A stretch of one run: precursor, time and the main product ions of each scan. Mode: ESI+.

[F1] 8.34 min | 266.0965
peaks = [(184.0941,100),(125.0210,54),(128.9536,40),(207.0891,13)]

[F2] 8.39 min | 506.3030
peaks = [(184.0942,100),(125.0209,29),(345.1992,28)]

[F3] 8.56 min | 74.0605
peaks = [(74.0606,100),(56.0502,75),(57.0343,20),(58.8572,3),(59.9678,3)]

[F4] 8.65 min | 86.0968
peaks = [(86.0967,100),(69.0703,16),(58.0654,4)]

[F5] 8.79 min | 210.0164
peaks = [(146.0186,100),(117.9878,19),(210.0163,12),(151.1225,4)]

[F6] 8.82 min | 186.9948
peaks = [(104.9925,100),(88.0219,75),(83.0858,14),(151.0856,3),(169.8291,3),(67.9236,3)]

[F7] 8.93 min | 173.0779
peaks = [(173.0786,100),(62.9823,40),(142.9689,39),(93.1226,6)]

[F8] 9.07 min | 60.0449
peaks = [(60.0450,100),(60.0814,12)]

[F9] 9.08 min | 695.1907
peaks = [(191.0399,100),(527.1414,31),(359.0904,26),(381.0719,9),(549.1213,4),(695.1898,3)]

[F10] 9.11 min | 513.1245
peaks = [(191.0398,100),(177.0243,61),(345.0750,33),(513.1263,24),(359.0900,11),(159.9976,4),(367.0586,4),(173.0294,3)]

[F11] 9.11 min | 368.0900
peaks = [(200.0402,100),(191.0399,15),(368.0917,15)]

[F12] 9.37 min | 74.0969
peaks = [(74.0969,100),(56.0501,10),(57.0341,1),(57.0453,1),(57.0535,1),(72.0778,1)]

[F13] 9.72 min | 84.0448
peaks = [(84.0448,100),(56.0502,34),(50.5422,1),(69.3659,1)]

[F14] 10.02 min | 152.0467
peaks = [(152.0470,100),(58.0658,39),(59.0736,32),(109.0528,1)]

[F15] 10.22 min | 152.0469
peaks = [(152.0470,100),(58.0658,33),(59.0736,32),(123.0927,1),(138.8483,1)]

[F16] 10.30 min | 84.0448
peaks = [(84.0448,100),(56.0501,26)]

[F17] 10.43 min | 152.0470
peaks = [(152.0470,100),(58.0658,31),(59.0736,27),(78.8963,1),(118.0138,1)]

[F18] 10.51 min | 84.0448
peaks = [(84.0449,100),(56.0502,24)]

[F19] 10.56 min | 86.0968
peaks = [(86.0968,100),(69.0704,14),(68.9792,2)]

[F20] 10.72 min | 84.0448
peaks = [(84.0448,100),(56.0502,33),(62.7665,2)]

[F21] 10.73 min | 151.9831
peaks = [(74.0242,100),(58.0658,13),(59.0736,11)]

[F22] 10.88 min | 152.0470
peaks = [(152.0470,100),(74.0242,56),(58.0658,31),(59.0736,30),(107.0492,2)]

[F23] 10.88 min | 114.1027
peaks = [(71.0610,100),(114.1024,36),(91.0578,5)]

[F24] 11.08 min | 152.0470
peaks = [(152.0470,100),(59.0736,34),(58.0658,32),(74.0242,16),(109.0748,1),(62.0739,1)]

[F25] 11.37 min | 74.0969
peaks = [(74.0970,100),(56.0502,11),(57.0455,1),(57.0535,1),(57.0343,1)]

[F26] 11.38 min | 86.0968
peaks = [(86.0969,100),(69.0702,10),(58.0659,3),(75.0838,2)]

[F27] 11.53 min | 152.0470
peaks = [(152.0470,100),(58.0658,32),(59.0736,27),(74.0240,4),(135.0667,1),(107.0488,1),(131.1301,1)]

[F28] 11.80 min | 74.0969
peaks = [(74.0970,100),(56.0501,10),(57.0341,1),(57.0453,1),(57.0535,1)]

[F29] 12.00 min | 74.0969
peaks = [(74.0969,100),(56.0501,12),(57.0341,3),(57.0454,1)]

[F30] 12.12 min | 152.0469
peaks = [(152.0470,100),(58.0658,32),(59.0736,29),(74.0241,2),(135.0674,1)]

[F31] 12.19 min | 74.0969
peaks = [(74.0969,100),(56.0501,10),(57.0341,3),(57.0453,2),(57.0536,1),(56.9518,1)]

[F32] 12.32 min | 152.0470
peaks = [(152.0470,100),(59.0736,35),(58.0658,34),(124.0756,2),(107.0602,1)]

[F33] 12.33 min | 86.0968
peaks = [(86.0968,100),(69.0705,11),(83.0675,2)]

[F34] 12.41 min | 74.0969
peaks = [(74.0969,100),(56.0501,11),(57.0535,1),(57.0344,1),(57.0451,1)]

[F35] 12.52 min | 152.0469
peaks = [(152.0470,100),(58.0658,35),(59.0736,29),(103.0308,1),(74.0238,1)]

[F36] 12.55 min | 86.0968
peaks = [(86.0969,100),(69.0704,11),(58.0659,3),(58.8895,2)]

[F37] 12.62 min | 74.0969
peaks = [(74.0970,100),(56.0501,12),(57.0342,3),(57.0455,1)]

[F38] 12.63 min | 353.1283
peaks = [(233.0870,100),(353.1284,31),(189.0973,13),(191.0767,11),(62.9825,8),(128.9537,3)]

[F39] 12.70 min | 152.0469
peaks = [(152.0470,100),(58.0658,35),(59.0736,30),(56.9341,1),(56.0841,1)]

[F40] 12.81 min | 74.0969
peaks = [(74.0969,100),(56.0501,13),(57.0342,3),(57.0453,1),(57.0535,1)]

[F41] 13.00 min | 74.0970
peaks = [(74.0969,100),(56.0502,11),(57.0535,1),(57.0342,1),(57.0456,1)]

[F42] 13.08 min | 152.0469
peaks = [(152.0470,100),(58.0658,31),(59.0736,28),(135.0663,1),(58.9567,1)]

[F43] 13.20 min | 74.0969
peaks = [(74.0969,100),(56.0502,13),(57.0341,2),(57.0536,1),(67.0800,1)]

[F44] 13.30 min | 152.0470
peaks = [(152.0471,100),(58.0658,36),(59.0736,27),(124.0754,1),(134.0612,1),(117.0331,1)]

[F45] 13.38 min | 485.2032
peaks = [(177.0607,100),(485.2039,24),(331.1320,17)]

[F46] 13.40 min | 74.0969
peaks = [(74.0970,100),(56.0502,12),(57.0341,2),(57.0453,2),(57.0535,2)]

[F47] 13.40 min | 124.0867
peaks = [(124.0870,100),(119.0189,39),(83.0609,12),(101.0086,5),(96.0451,3)]

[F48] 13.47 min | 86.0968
peaks = [(86.0968,100),(69.0704,9),(58.0658,3),(62.0340,2)]

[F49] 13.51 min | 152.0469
peaks = [(152.0470,100),(58.0658,34),(59.0736,31),(124.0763,1),(95.1237,1)]

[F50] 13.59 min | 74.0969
peaks = [(74.0970,100),(56.0502,19),(57.0341,5),(57.0535,1)]

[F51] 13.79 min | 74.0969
peaks = [(74.0970,100),(56.0502,17),(57.0341,5),(57.0453,2),(57.0534,1),(57.9113,1),(54.4335,1)]

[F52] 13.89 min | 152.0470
peaks = [(152.0471,100),(58.0658,33),(59.0736,29),(124.0756,2)]

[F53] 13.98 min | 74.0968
peaks = [(74.0969,100),(56.0502,12),(57.0341,3),(57.0535,2),(57.0453,1),(58.9629,1)]

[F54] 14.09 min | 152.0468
peaks = [(152.0470,100),(58.0658,41),(59.0736,36),(134.0598,2),(124.0757,2)]

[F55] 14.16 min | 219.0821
peaks = [(219.0824,100),(159.0503,65),(177.0607,38),(62.9825,10),(86.9935,9),(202.0558,2)]

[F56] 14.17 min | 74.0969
peaks = [(74.0970,100),(56.0502,13),(57.0341,1)]

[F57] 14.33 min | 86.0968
peaks = [(86.0968,100),(69.0704,11),(58.0657,5),(69.0343,3)]

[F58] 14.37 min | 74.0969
peaks = [(74.0969,100),(56.0502,17),(57.0342,4),(57.0453,1),(57.0537,1)]

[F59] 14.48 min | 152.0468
peaks = [(152.0470,100),(58.0658,38),(59.0736,29),(124.0861,1),(134.0613,1)]

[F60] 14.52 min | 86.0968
peaks = [(86.0968,100),(69.0703,12),(69.0338,4),(58.0656,3)]

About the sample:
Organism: Homo sapiens
MS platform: Q-Exactive HF
This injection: time: after training; treatment: after mindfulness training
Title: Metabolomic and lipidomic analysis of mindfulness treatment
